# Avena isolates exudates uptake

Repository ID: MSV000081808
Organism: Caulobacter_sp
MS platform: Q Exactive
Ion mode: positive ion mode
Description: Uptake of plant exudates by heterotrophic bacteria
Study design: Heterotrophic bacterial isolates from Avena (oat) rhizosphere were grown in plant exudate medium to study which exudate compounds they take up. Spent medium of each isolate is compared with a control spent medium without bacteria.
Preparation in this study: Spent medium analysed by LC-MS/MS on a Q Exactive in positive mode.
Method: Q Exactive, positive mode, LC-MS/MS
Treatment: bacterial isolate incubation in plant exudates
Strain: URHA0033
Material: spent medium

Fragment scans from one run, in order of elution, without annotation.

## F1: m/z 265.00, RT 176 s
196.967 / 2
223.978 / 41
241.988 / 100
256.004 / 32

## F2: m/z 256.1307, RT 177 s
98.097 / 3
156.139 / 8
174.150 / 100
175.153 / 4
210.023 / 8
256.132 / 33

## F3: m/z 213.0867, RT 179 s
72.082 / 2
88.077 / 12
125.071 / 2
149.072 / 2
152.071 / 5
195.078 / 12
196.061 / 5
196.079 / 2
196.097 / 2
213.087 / 100

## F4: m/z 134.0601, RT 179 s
56.051 / 11
74.061 / 64
79.055 / 8
91.055 / 14
104.051 / 7
105.034 / 2
106.066 / 32
116.050 / 10
116.071 / 5
134.061 / 100

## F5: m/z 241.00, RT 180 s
59.969 / 3
60.045 / 5
153.078 / 4
196.966 / 7
199.071 / 5
204.189 / 4
213.993 / 100
223.978 / 66
232.004 / 81

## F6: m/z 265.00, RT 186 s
196.967 / 2
223.978 / 43
241.988 / 100
256.004 / 33

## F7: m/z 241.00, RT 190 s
53.079 / 3
73.029 / 4
111.105 / 4
199.073 / 14
212.134 / 4
213.993 / 100
223.978 / 61
224.129 / 4
232.004 / 63

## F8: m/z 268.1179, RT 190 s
73.029 / 17
99.045 / 100
100.048 / 16
117.056 / 22
132.066 / 28
161.082 / 18
167.071 / 14
173.061 / 32
232.098 / 46
250.108 / 15

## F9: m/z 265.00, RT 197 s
196.967 / 2
223.978 / 42
241.988 / 100
256.004 / 31

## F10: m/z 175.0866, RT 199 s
87.045 / 6
98.985 / 26
114.056 / 5
130.066 / 41
132.045 / 55
146.061 / 10
157.077 / 40
158.061 / 100
159.064 / 5
175.087 / 54

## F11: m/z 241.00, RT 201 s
60.046 / 4
213.993 / 100
222.076 / 4
223.978 / 58
224.129 / 3
232.005 / 67

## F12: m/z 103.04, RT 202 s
58.066 / 10
59.062 / 64
60.059 / 13
60.065 / 64
60.082 / 9
69.967 / 5
78.036 / 5
82.883 / 5
103.040 / 100

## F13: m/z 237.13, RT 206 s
59.050 / 7
103.040 / 100
107.050 / 3
149.024 / 4
237.129 / 2

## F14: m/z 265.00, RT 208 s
196.966 / 2
223.978 / 42
241.988 / 100
256.004 / 32

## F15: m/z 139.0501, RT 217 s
83.087 / 5
93.046 / 2
95.061 / 2
107.061 / 6
111.056 / 3
121.040 / 100
121.077 / 27
122.044 / 5
139.051 / 36

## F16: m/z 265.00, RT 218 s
196.967 / 2
223.978 / 40
241.988 / 100
256.004 / 32

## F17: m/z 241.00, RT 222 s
60.045 / 7
76.040 / 6
104.035 / 4
144.040 / 3
159.823 / 3
213.993 / 100
222.077 / 6
223.978 / 65
232.004 / 66

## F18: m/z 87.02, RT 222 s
69.993 / 100
70.066 / 21
87.020 / 53

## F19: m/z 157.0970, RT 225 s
107.061 / 38
125.072 / 2
130.066 / 2
139.087 / 100
140.091 / 4
157.098 / 24

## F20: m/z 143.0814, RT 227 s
60.045 / 6
81.046 / 18
83.086 / 4
98.061 / 17
125.072 / 100
126.075 / 5
143.082 / 77

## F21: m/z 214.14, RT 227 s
74.097 / 2
88.077 / 3
129.129 / 1
160.156 / 1
199.071 / 1
214.142 / 100

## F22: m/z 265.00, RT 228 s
196.967 / 3
223.978 / 42
241.988 / 100
256.004 / 34

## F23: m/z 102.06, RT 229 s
59.062 / 100
60.046 / 6
60.065 / 5
74.025 / 2
74.061 / 2
74.098 / 2
85.029 / 3

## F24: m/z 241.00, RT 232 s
60.046 / 5
213.993 / 100
223.978 / 60
232.004 / 63
237.302 / 3

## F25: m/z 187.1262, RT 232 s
81.034 / 4
83.087 / 16
88.023 / 85
109.029 / 2
124.038 / 46
128.071 / 3
140.071 / 2
142.068 / 3
142.087 / 3
187.127 / 100

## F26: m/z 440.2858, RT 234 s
89.061 / 18
103.076 / 100
133.086 / 18
153.128 / 29
347.245 / 68
359.244 / 31
377.254 / 73
423.258 / 26
423.332 / 20
440.285 / 43

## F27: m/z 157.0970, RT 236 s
81.046 / 5
107.061 / 37
125.072 / 8
139.087 / 100
140.090 / 6
157.098 / 27

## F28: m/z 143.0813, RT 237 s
60.045 / 6
81.046 / 29
83.087 / 1
98.061 / 19
99.056 / 1
114.092 / 4
125.072 / 48
126.075 / 1
143.082 / 100

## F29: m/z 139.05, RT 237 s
83.086 / 4
93.045 / 4
95.061 / 3
107.061 / 8
111.056 / 3
121.040 / 100
122.043 / 4
139.051 / 41

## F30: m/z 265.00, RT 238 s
196.967 / 2
223.978 / 45
241.988 / 100
256.004 / 33
